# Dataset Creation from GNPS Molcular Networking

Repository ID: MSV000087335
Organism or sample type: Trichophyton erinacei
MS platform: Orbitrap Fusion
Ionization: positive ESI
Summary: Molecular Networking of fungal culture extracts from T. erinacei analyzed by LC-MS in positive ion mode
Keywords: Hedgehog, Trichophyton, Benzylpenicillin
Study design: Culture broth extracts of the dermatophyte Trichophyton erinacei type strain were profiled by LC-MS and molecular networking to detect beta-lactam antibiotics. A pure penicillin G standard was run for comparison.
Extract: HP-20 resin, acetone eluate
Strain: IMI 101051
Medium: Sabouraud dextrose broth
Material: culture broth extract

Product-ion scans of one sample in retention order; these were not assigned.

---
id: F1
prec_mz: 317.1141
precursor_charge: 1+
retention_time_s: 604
mz: [148.0401, 261.0881, 271.0981, 272.0751, 288.1920, 289.1331, 290.1301, 298.1530, 299.2141, 300.0680]
h: [38, 29, 33, 31, 100, 72, 37, 70, 51, 34]

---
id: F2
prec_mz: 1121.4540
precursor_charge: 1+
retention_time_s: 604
mz: [653.2311, 710.2860, 852.2720, 853.4211, 951.4561, 1008.4271, 1093.4181, 1094.4550, 1103.4580, 1104.4391]
h: [15, 13, 12, 14, 15, 16, 63, 28, 100, 50]

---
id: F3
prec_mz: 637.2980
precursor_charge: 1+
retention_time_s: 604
mz: [523.2850, 571.2010, 600.2020, 601.4631, 608.2480, 609.2430, 610.3101, 618.3101, 619.2911, 620.1900]
h: [25, 24, 36, 21, 32, 48, 23, 100, 97, 45]

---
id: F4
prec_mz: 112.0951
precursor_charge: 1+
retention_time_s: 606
mz: [54.9560, 68.0000, 69.1001, 83.0140, 94.0880, 94.9970]
h: [12, 7, 78, 7, 100, 52]

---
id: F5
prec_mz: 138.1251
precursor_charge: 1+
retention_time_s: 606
mz: [81.9620, 93.0600, 95.1291, 96.1240, 97.0760, 108.9450, 110.1210, 111.0641, 120.0090, 121.0860]
h: [6, 11, 15, 71, 5, 5, 100, 5, 8, 20]

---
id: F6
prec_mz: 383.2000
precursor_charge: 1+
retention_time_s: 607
mz: [116.0860, 171.0710, 173.0861, 211.1791, 268.1801, 280.0460, 286.1331, 287.1290, 296.1780]
h: [5, 7, 13, 6, 5, 2, 100, 14, 3]

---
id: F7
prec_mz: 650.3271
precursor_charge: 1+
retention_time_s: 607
mz: [286.1110, 383.2090, 384.1310, 440.1880, 441.1820, 535.2330, 553.3600, 563.1730, 564.1930, 632.3621]
h: [33, 92, 20, 100, 18, 38, 11, 37, 15, 20]

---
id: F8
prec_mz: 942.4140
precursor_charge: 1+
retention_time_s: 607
mz: [383.1841, 707.2390, 712.3170, 827.3710, 828.2690, 923.6251, 924.4351, 925.3271, 926.2261, 933.8890]
h: [24, 30, 24, 60, 39, 44, 100, 56, 34, 31]

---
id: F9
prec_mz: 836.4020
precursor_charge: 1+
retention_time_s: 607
mz: [399.1701, 400.1601, 456.1851, 457.1481, 551.2661, 648.2971, 666.3160, 667.3201, 721.2541, 818.4330]
h: [100, 22, 44, 18, 15, 15, 62, 19, 27, 21]

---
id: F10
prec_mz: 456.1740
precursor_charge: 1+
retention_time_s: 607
mz: [286.1371, 341.1971, 343.1031, 399.1971, 410.1821, 411.2271, 428.2090, 429.2661, 438.2361, 439.1901]
h: [51, 25, 24, 8, 29, 16, 100, 18, 45, 9]

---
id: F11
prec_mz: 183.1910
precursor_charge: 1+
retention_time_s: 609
mz: [70.0311, 86.0831, 127.0381, 138.1661, 139.1170, 155.1521, 156.1561]
h: [3, 3, 21, 100, 7, 87, 9]

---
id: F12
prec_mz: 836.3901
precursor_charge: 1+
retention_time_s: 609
mz: [286.1310, 399.1901, 400.0840, 438.2200, 456.1310, 666.2321, 667.2780, 721.2610, 722.2081, 818.3240]
h: [18, 100, 18, 17, 41, 58, 19, 27, 16, 17]

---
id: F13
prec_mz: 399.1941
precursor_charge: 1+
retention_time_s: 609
mz: [171.1801, 173.1051, 199.1641, 227.1921, 284.1611, 286.1530, 295.9881, 353.1351, 371.2161, 381.1221]
h: [5, 10, 5, 22, 5, 95, 9, 7, 100, 24]

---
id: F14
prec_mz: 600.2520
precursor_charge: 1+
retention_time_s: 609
mz: [456.1290, 534.2441, 535.1540, 546.2231, 564.2300, 565.2870, 570.9460, 581.1301, 582.2350, 583.1611]
h: [8, 29, 6, 17, 100, 12, 5, 10, 17, 8]

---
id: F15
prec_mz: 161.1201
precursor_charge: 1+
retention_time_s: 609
mz: [68.0511, 94.0841, 106.0901, 116.1071, 119.1171, 131.0511, 133.0790, 134.0981]
h: [43, 19, 4, 3, 3, 6, 100, 8]

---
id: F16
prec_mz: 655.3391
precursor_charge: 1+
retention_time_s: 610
mz: [539.0660, 611.1520, 612.3741, 618.2090, 619.2560, 626.0751, 627.2120, 636.2470, 637.1981, 638.2070]
h: [16, 20, 20, 40, 34, 39, 21, 73, 100, 62]

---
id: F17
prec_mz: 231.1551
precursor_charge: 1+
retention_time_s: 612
mz: [120.1331, 186.1411, 203.1521]
h: [100, 63, 13]

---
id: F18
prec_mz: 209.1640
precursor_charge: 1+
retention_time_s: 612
mz: [70.0290, 111.9480, 139.0451, 152.1471, 153.2000, 167.0320, 181.2301, 182.1911, 191.1330, 193.1300]
h: [32, 6, 19, 32, 7, 7, 100, 11, 17, 6]

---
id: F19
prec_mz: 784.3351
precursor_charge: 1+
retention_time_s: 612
mz: [599.2601, 669.1650, 687.1960, 709.0981, 712.3821, 717.3331, 748.2891, 765.3141, 766.2551, 767.3721]
h: [100, 33, 30, 27, 30, 48, 39, 95, 91, 55]

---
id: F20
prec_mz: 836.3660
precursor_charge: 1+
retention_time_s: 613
mz: [286.1711, 399.1750, 400.1660, 456.1861, 551.2631, 666.2770, 667.3320, 721.3041, 808.3911, 818.3760]
h: [14, 100, 18, 56, 22, 69, 22, 27, 17, 27]

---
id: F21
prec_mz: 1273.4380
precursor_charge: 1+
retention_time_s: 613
mz: [790.3821, 818.3940, 836.3280, 837.5301, 849.2031, 1074.5470, 1236.4790, 1254.2710, 1255.4210, 1256.4351]
h: [25, 17, 100, 15, 22, 21, 29, 49, 36, 57]

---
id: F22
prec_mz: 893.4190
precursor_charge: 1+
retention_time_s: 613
mz: [608.2671, 705.3691, 723.2941, 762.5341, 818.3630, 857.4280, 865.3730, 866.3901, 875.3621, 876.2770]
h: [30, 25, 54, 22, 22, 24, 77, 30, 100, 28]

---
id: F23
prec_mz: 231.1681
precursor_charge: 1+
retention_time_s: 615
mz: [120.0801, 120.9391, 186.0991, 186.9400, 203.0970]
h: [100, 7, 55, 6, 10]

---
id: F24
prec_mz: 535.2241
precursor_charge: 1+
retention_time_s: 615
mz: [371.9260, 399.1020, 404.0110, 438.1670, 490.1151, 506.1370, 507.2511, 516.3901, 517.1770, 518.1321]
h: [11, 10, 10, 18, 18, 10, 100, 13, 35, 32]

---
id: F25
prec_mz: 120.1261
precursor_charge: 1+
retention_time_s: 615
mz: [90.9830, 93.0811, 103.0501, 104.0140]
h: [8, 100, 63, 6]

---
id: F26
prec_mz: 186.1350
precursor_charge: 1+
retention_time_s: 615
mz: [82.0491, 91.0641, 130.0721, 142.1001, 143.1021, 144.0971, 158.0701, 159.0531, 168.1021, 169.1201]
h: [13, 29, 15, 9, 21, 17, 60, 12, 100, 23]

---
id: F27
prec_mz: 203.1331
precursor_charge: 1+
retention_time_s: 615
mz: [84.0301, 86.0560, 120.0640, 121.0420, 158.0601, 159.0831, 160.0871, 186.0631, 187.0081]
h: [4, 11, 100, 9, 18, 11, 3, 27, 3]

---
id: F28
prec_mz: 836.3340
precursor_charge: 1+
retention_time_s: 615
mz: [399.1831, 400.1551, 438.2450, 456.1711, 551.2300, 666.3401, 667.2831, 721.2701, 808.3201, 818.3940]
h: [100, 18, 22, 53, 12, 52, 26, 25, 16, 25]

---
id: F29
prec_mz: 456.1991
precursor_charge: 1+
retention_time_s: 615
mz: [284.1240, 286.1201, 287.0901, 341.1690, 343.0881, 410.1851, 411.2021, 428.1701, 429.2430, 438.2341]
h: [10, 44, 12, 13, 24, 28, 10, 100, 14, 51]

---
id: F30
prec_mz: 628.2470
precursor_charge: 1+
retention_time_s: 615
mz: [538.1830, 556.2391, 561.1960, 582.3051, 591.2161, 592.1650, 599.1810, 600.3470, 609.1801, 610.2470]
h: [45, 35, 56, 44, 78, 45, 31, 36, 83, 100]

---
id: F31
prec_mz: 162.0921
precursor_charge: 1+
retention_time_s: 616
mz: [117.0581, 119.1301, 120.1331, 121.1371, 133.1061, 134.1541, 135.0771, 144.0780, 145.0170, 147.0220]
h: [3, 4, 100, 6, 3, 37, 6, 11, 3, 3]

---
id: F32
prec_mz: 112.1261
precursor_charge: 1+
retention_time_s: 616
mz: [66.9530, 68.9211, 84.0880, 92.8971, 94.0620, 95.1061]
h: [7, 22, 34, 4, 77, 100]

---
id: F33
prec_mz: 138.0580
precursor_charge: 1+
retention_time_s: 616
mz: [81.0880, 93.0180, 94.0331, 95.0451, 96.1281, 108.0460, 109.0081, 110.1151, 120.0391, 121.0861]
h: [3, 8, 4, 15, 64, 13, 8, 100, 8, 47]

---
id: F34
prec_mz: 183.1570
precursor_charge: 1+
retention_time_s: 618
mz: [69.9641, 86.0551, 127.0401, 138.1321, 139.1351, 155.1671]
h: [4, 4, 22, 100, 9, 94]

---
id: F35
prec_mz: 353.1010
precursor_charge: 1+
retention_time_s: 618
mz: [210.1141, 228.1291, 241.0991, 255.0981, 269.1301, 279.1971, 307.1131, 308.1240, 325.1441, 335.1440]
h: [27, 15, 8, 13, 17, 20, 100, 9, 23, 63]

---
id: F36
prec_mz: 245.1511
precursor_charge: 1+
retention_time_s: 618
mz: [70.0021, 120.1191, 121.0091, 200.0671, 217.1731, 218.1330, 228.0591]
h: [14, 100, 7, 5, 62, 7, 3]

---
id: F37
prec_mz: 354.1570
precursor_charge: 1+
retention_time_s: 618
mz: [210.1290, 211.0791, 229.0721, 256.0900, 270.1001, 280.0951, 308.1390, 326.1571, 336.1680, 337.0700]
h: [12, 27, 15, 13, 15, 20, 100, 22, 75, 12]

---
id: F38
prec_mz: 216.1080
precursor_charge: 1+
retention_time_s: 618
mz: [81.0721, 82.0191, 136.0941, 148.0461, 149.0550, 173.0381, 188.0891, 188.9281, 198.1061]
h: [61, 3, 9, 100, 3, 12, 44, 7, 3]

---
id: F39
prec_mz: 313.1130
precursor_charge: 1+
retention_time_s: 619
mz: [230.0501, 257.1301, 267.1181, 269.0691, 284.1121, 285.1651, 286.1391, 294.1500, 295.0400, 296.0781]
h: [53, 32, 26, 38, 47, 100, 64, 49, 52, 70]

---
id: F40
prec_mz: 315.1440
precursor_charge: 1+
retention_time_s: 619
mz: [145.9631, 268.2030, 269.1851, 270.1311, 271.0401, 286.1530, 287.1811, 296.1031, 297.1591, 298.0251]
h: [21, 20, 59, 28, 32, 100, 92, 58, 99, 23]

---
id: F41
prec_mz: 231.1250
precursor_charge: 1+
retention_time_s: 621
mz: [120.0881, 186.1070, 203.1500]
h: [100, 62, 13]

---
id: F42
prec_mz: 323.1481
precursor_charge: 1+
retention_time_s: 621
mz: [108.0100, 117.1420, 135.0201, 164.0811, 165.1380, 210.1471, 211.1120, 277.1890, 278.1501, 305.1601]
h: [2, 3, 9, 81, 7, 98, 9, 100, 22, 3]

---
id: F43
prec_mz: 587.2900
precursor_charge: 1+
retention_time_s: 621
mz: [287.2151, 305.1680, 331.2180, 349.1240, 455.1201, 499.2171, 543.2401, 544.1340, 568.2590, 569.2501]
h: [39, 44, 29, 59, 34, 77, 100, 29, 67, 66]

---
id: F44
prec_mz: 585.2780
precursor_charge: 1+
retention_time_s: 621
mz: [519.2440, 520.2881, 532.4811, 538.3000, 548.2340, 549.2270, 558.2471, 566.2460, 567.2021, 568.2101]
h: [27, 21, 18, 27, 27, 46, 30, 82, 100, 83]

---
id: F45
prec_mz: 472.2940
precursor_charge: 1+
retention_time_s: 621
mz: [172.1011, 268.1500, 297.1670, 359.1331, 360.1880, 427.1851, 428.3541, 444.2821, 445.1691, 454.1731]
h: [13, 5, 4, 13, 5, 10, 5, 100, 28, 19]

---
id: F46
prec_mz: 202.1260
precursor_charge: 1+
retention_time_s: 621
mz: [146.1251, 159.0780, 160.0861, 174.0521, 175.0991, 187.1391]
h: [11, 3, 13, 100, 12, 2]

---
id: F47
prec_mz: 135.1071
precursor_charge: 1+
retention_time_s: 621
mz: [53.0751, 80.0861, 94.0941, 129.8951]
h: [6, 3, 100, 3]

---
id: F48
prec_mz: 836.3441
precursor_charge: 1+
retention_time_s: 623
mz: [286.1201, 399.1591, 400.1501, 438.2080, 456.2090, 551.3240, 666.2941, 721.4070, 723.2760, 818.2891]
h: [30, 100, 18, 11, 38, 20, 71, 15, 15, 36]

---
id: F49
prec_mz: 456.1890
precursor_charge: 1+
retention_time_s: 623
mz: [286.1520, 341.1750, 342.1230, 343.0721, 344.0211, 410.2491, 411.2531, 428.2401, 429.2371, 438.1971]
h: [66, 34, 9, 23, 8, 38, 19, 100, 25, 74]

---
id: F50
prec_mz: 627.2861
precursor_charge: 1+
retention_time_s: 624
mz: [512.1041, 538.1940, 561.2240, 582.1180, 591.2131, 592.1121, 599.3020, 608.1600, 609.3290, 610.2560]
h: [14, 48, 37, 14, 52, 16, 15, 69, 100, 42]

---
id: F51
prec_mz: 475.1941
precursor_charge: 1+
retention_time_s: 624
mz: [312.1560, 428.2281, 429.2220, 430.1850, 446.1951, 447.1380, 448.1620, 456.2461, 457.1680, 458.1690]
h: [3, 4, 100, 21, 6, 51, 8, 13, 86, 13]

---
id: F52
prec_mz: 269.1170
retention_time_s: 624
mz: [165.0921, 182.0531, 183.1041, 223.1771, 224.1281, 251.1251]
h: [3, 100, 5, 59, 4, 20]

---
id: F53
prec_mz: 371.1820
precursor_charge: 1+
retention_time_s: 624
mz: [160.0391, 178.1511, 179.1811, 208.1171, 307.1651, 312.0970, 325.1001, 326.0570, 353.1041, 353.9810]
h: [25, 87, 10, 14, 10, 11, 76, 11, 100, 18]

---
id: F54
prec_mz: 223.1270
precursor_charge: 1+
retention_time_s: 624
mz: [165.9991, 167.0531, 168.0431, 185.1051, 195.0471, 196.0341, 205.0811, 206.0841, 207.0570, 219.0480]
h: [6, 100, 14, 12, 33, 5, 7, 14, 5, 5]

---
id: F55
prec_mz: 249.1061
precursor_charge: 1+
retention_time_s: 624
mz: [167.0331, 188.1421, 193.0621, 195.0500, 206.1181, 207.0941, 220.1151, 221.1951, 222.0871, 230.0470]
h: [17, 14, 44, 14, 30, 58, 18, 100, 23, 18]

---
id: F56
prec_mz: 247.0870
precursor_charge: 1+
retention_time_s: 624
mz: [188.0490, 193.0711, 202.1171, 205.1440, 206.2011, 219.1721, 220.1110, 221.1231, 229.1071, 230.0751]
h: [41, 25, 16, 20, 41, 100, 39, 35, 22, 81]

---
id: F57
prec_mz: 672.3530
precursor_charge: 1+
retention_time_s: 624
mz: [318.0611, 431.1691, 502.4321, 559.2321, 560.1661, 601.2460, 644.2711, 645.2510, 654.3521, 655.2950]
h: [8, 12, 9, 37, 10, 23, 85, 33, 100, 42]

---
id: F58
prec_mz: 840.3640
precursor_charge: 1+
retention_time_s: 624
mz: [672.2811, 750.2900, 764.3381, 803.3350, 804.5031, 811.3710, 812.4360, 821.2820, 822.3130, 823.3470]
h: [25, 23, 29, 38, 48, 25, 35, 100, 95, 62]

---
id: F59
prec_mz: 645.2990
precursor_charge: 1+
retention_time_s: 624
mz: [435.1290, 436.1801, 437.2630, 457.2650, 531.1470, 532.2141, 570.2941, 616.4131, 617.3560, 627.3110]
h: [19, 43, 42, 31, 26, 50, 32, 24, 100, 46]

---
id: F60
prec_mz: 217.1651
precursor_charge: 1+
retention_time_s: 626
mz: [70.0351, 120.0701, 148.0761, 172.1231, 173.0861, 189.1521, 199.1941]
h: [26, 17, 2, 100, 5, 17, 2]

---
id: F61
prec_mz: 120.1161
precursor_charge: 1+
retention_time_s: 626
mz: [91.0040, 91.9820, 93.0521, 94.0871, 103.1151, 116.8630]
h: [5, 2, 100, 26, 91, 3]

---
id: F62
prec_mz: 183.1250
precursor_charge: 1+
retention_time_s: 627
mz: [70.0291, 86.0460, 127.0951, 138.1331, 139.0201, 155.1330, 156.0851]
h: [6, 3, 19, 100, 5, 100, 6]

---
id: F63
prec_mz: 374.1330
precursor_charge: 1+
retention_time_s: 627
mz: [136.1291, 261.1451, 313.3271, 327.2090, 330.1731, 345.2401, 346.1221, 355.1461, 356.1601, 357.1360]
h: [35, 15, 13, 11, 21, 19, 100, 32, 20, 13]

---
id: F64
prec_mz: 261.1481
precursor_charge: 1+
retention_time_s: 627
mz: [145.9840, 163.0680, 173.9061, 191.0031, 192.0151, 205.1391, 217.0870, 219.1021, 220.0571, 233.1041]
h: [4, 10, 5, 100, 16, 7, 5, 72, 11, 65]

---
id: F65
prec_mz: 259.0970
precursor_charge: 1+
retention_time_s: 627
mz: [181.1591, 188.1270, 189.0531, 214.1271, 216.1721, 217.0860, 231.0281, 232.0680, 242.0551, 243.1081]
h: [5, 100, 20, 37, 77, 9, 13, 11, 33, 8]

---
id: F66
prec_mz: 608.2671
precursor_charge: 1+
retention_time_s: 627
mz: [492.1071, 494.1440, 561.1111, 572.2720, 573.1871, 580.1251, 581.2191, 589.2001, 590.2751, 591.1750]
h: [23, 23, 20, 21, 44, 44, 33, 52, 100, 56]

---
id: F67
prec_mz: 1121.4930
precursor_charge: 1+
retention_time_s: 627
mz: [653.2880, 724.2320, 763.2200, 852.3530, 993.4020, 1008.2910, 1093.4170, 1094.4921, 1103.5050, 1104.4331]
h: [34, 23, 22, 24, 27, 24, 53, 47, 100, 47]

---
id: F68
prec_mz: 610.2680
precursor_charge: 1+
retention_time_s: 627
mz: [462.1820, 494.0760, 514.3011, 543.3011, 552.1570, 564.0790, 581.3210, 582.1570, 591.2690, 592.1830]
h: [22, 31, 22, 28, 20, 20, 32, 21, 100, 80]

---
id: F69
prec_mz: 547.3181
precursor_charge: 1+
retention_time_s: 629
mz: [177.0510, 221.1551, 265.0961, 309.1450, 353.1471, 415.2111, 441.1990, 459.2341, 503.2721, 529.2111]
h: [85, 47, 50, 41, 41, 21, 21, 72, 100, 29]

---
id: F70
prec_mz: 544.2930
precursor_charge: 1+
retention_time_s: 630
mz: [399.1351, 430.1690, 431.2861, 499.1551, 508.3051, 509.1060, 516.1510, 517.2180, 526.2291, 527.2930]
h: [17, 18, 23, 23, 26, 18, 64, 35, 73, 100]

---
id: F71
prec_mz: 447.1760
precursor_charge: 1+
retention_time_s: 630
mz: [247.1371, 348.1020, 349.0880, 376.1420, 390.8541, 402.2951, 404.1150, 419.2531, 420.1571, 429.2730]
h: [9, 24, 11, 7, 13, 8, 6, 100, 11, 11]

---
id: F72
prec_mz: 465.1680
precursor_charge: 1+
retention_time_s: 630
mz: [267.1771, 277.1230, 295.1041, 408.1091, 436.1981, 437.1891, 438.2440, 446.0970, 447.1701, 448.1651]
h: [48, 32, 100, 32, 33, 50, 20, 20, 30, 26]

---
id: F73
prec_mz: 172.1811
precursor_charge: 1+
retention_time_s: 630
mz: [67.9191, 105.0751, 129.1241, 130.0420, 131.1061, 144.1201, 145.1071, 155.0561, 156.0171, 157.1041]
h: [3, 15, 23, 8, 3, 100, 16, 10, 3, 16]

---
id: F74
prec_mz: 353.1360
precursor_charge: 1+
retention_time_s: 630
mz: [210.1291, 228.1021, 255.1551, 257.1571, 269.0800, 279.1241, 285.1511, 307.1190, 325.1620, 335.1750]
h: [33, 30, 17, 65, 24, 18, 18, 100, 34, 81]

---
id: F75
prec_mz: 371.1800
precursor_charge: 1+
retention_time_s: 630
mz: [227.1611, 255.1031, 323.2281, 326.0940, 328.1771, 329.1520, 343.1851, 344.1611, 353.1451, 354.1010]
h: [24, 18, 37, 14, 17, 52, 22, 13, 100, 26]

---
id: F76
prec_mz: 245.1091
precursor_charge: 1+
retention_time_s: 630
mz: [70.0651, 120.0861, 200.0541, 200.8761, 203.0341, 217.1190, 218.1671, 228.1621, 240.2461]
h: [12, 100, 5, 3, 3, 60, 13, 4, 2]

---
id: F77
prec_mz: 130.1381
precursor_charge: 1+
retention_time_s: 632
mz: [69.2421, 73.8830, 83.4960, 84.1111, 101.0150, 102.1670, 103.1711]
h: [6, 11, 5, 100, 14, 6, 12]

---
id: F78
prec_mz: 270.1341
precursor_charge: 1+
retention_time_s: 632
mz: [125.0800, 132.1211, 139.0791, 153.0081, 159.0591, 225.1260, 226.0731, 252.1670, 253.0950, 254.0570]
h: [3, 24, 5, 5, 9, 60, 9, 37, 100, 13]

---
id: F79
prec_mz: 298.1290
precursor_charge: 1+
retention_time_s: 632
mz: [130.1021, 187.1031, 215.1160, 225.1221, 235.1021, 237.1091, 252.1051, 253.0250, 270.1451, 280.1310]
h: [64, 7, 4, 6, 3, 4, 23, 6, 50, 100]

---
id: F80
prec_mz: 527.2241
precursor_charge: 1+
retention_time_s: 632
mz: [380.1001, 408.1501, 430.1721, 452.1721, 482.1441, 491.2831, 499.1610, 500.1780, 509.1901, 510.1910]
h: [29, 31, 23, 11, 25, 11, 88, 30, 100, 33]

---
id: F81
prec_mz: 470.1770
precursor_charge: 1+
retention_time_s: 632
mz: [373.1481, 385.1951, 399.1411, 400.1500, 413.0941, 425.1801, 442.1800, 443.1701, 452.1471, 453.1870]
h: [14, 5, 79, 16, 6, 5, 100, 26, 29, 8]

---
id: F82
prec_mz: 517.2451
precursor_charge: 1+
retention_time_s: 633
mz: [271.0001, 287.0771, 380.0831, 398.2050, 442.1121, 443.0701, 472.1801, 499.1971, 500.2331, 501.1660]
h: [7, 34, 7, 11, 21, 12, 8, 29, 100, 21]

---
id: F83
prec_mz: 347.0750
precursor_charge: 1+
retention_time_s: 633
mz: [235.1491, 236.0781, 249.1351, 265.0920, 266.0710, 267.0640, 283.1320]
h: [100, 12, 3, 38, 34, 6, 3]

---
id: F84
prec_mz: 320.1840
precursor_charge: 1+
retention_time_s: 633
mz: [120.1510, 127.0901, 155.0831, 166.1301, 235.1260, 274.1221, 275.1530, 291.9451, 302.1551, 303.1251]
h: [12, 45, 100, 20, 7, 16, 7, 7, 43, 24]

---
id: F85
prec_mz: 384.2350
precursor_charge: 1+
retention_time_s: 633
mz: [211.1551, 239.1881, 271.1721, 299.1880, 310.2681, 311.2131, 339.2141, 366.2551, 367.1671, 368.1181]
h: [5, 19, 18, 30, 39, 5, 12, 10, 100, 12]

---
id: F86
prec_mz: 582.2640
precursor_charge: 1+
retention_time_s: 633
mz: [452.2550, 536.2401, 537.1310, 547.1440, 553.1401, 554.2630, 555.1960, 563.2101, 564.3190, 565.2170]
h: [18, 20, 17, 19, 30, 33, 16, 47, 100, 53]

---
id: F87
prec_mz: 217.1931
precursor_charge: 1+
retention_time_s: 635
mz: [70.0211, 120.0981, 147.9521, 172.0901, 173.0890, 189.1441, 190.0951]
h: [30, 23, 3, 100, 13, 19, 4]

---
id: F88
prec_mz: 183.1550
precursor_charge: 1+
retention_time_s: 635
mz: [70.0071, 127.0610, 138.1641, 139.1481, 155.0991, 156.1551]
h: [5, 17, 100, 8, 97, 8]

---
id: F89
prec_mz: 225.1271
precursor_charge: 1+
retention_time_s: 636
mz: [158.0041, 169.0611, 180.0791, 181.0910, 182.1011, 183.1171, 197.1381, 198.1461, 207.1331, 208.0901]
h: [51, 20, 63, 28, 23, 24, 100, 23, 41, 49]

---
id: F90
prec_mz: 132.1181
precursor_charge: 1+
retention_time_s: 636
mz: [69.2310, 86.2071, 104.0930, 114.8540, 117.0011, 126.2540]
h: [24, 100, 20, 13, 61, 21]

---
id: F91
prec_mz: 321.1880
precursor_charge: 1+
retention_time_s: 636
mz: [259.1390, 265.0721, 275.2870, 278.2171, 292.1241, 293.1240, 294.1290, 302.0851, 303.2491, 304.2281]
h: [12, 15, 21, 11, 41, 50, 36, 20, 100, 64]

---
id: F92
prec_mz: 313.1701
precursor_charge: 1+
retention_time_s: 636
mz: [124.1041, 166.0191, 180.0891, 184.1961, 215.0661, 220.1891, 228.0820, 252.1521, 269.2001, 281.1750]
h: [100, 36, 27, 20, 34, 27, 20, 51, 98, 44]

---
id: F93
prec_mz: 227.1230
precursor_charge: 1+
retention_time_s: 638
mz: [68.0270, 70.0611, 85.9981, 114.0460, 132.0951, 133.0241, 181.1191, 182.1201, 199.1531, 209.0430]
h: [13, 5, 24, 4, 100, 2, 65, 5, 13, 5]

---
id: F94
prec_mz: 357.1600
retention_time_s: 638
mz: [250.1251, 268.0661, 301.0930, 310.1790, 311.1690, 315.1691, 328.0930, 329.1410, 338.1841, 339.1111]
h: [21, 26, 44, 41, 33, 32, 20, 100, 29, 68]

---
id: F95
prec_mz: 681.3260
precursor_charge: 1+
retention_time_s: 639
mz: [566.2640, 567.5110, 615.2390, 637.1091, 645.2140, 653.3431, 662.2661, 663.2610, 664.2961, 672.9941]
h: [32, 20, 18, 20, 17, 19, 37, 76, 100, 40]

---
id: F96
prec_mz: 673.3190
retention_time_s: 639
mz: [242.2451, 338.0901, 356.2391, 357.1841, 405.3730, 456.1390, 503.3011, 531.2220, 559.2730, 560.1040]
h: [19, 9, 97, 14, 20, 9, 17, 25, 100, 14]

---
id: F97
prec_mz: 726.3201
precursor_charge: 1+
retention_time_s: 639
mz: [500.6880, 580.2290, 598.1380, 599.2061, 651.2440, 655.2141, 680.3040, 698.2510, 708.2321, 709.2740]
h: [7, 21, 9, 8, 17, 8, 9, 35, 100, 24]

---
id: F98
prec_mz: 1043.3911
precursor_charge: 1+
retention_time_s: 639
mz: [490.1021, 501.2110, 726.2360, 896.7731, 897.4520, 915.3961, 1007.3810, 1015.4611, 1025.3350, 1026.3470]
h: [11, 11, 12, 11, 13, 16, 12, 27, 100, 62]

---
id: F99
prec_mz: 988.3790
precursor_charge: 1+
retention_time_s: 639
mz: [318.1330, 455.3340, 483.1731, 506.1990, 601.1561, 772.3781, 782.2560, 783.4551, 800.2961, 801.2601]
h: [9, 11, 14, 23, 10, 14, 18, 8, 100, 28]

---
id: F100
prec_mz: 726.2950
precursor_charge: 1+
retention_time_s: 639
mz: [483.2801, 580.3000, 598.2321, 651.3260, 655.3591, 680.2560, 690.2471, 698.3091, 708.2341, 709.2450]
h: [17, 11, 27, 31, 13, 11, 16, 40, 100, 24]
